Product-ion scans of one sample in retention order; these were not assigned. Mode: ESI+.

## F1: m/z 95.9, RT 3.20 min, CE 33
ProductMz = 94.8, 96.0
Rel. Int. = 86, 100

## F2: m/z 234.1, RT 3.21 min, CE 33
ProductMz = 217.1
Rel. Int. = 100

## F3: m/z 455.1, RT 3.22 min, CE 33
ProductMz = 239.1
Rel. Int. = 100

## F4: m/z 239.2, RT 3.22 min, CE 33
ProductMz = 194.0, 195.0, 196.4, 197.2, 203.5, 206.3, 207.0, 220.2, 221.1, 222.1
Rel. Int. = 12, 22, 13, 8, 8, 8, 24, 23, 100, 15

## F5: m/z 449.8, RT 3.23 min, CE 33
ProductMz = 367.8, 403.1, 413.9, 418.2, 421.5, 430.4, 431.5, 432.9, 439.8, 440.7
Rel. Int. = 46, 45, 53, 60, 46, 49, 100, 69, 53, 71

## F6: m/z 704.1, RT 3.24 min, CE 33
ProductMz = 492.3, 524.3, 525.3, 527.4, 542.3, 654.3, 686.2
Rel. Int. = 2, 42, 7, 21, 21, 6, 100

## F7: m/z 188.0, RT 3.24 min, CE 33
ProductMz = 170.0
Rel. Int. = 100

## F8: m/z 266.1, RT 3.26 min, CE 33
ProductMz = 231.0
Rel. Int. = 100

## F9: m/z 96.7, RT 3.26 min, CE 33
ProductMz = 68.9, 97.0
Rel. Int. = 1, 100

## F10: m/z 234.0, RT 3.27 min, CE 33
ProductMz = 217.0
Rel. Int. = 100

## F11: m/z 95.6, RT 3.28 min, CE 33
ProductMz = 94.9, 95.9
Rel. Int. = 100, 78

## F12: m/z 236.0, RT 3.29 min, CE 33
ProductMz = 159.0, 218.7
Rel. Int. = 100, 13

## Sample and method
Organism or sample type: Nicotiana tabacum
Sample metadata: strain: White Burley; method: LC-MS positive ion mode, Thermo LTQ; material: leaf
Data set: M-CMV infected Nicotiana tabacum
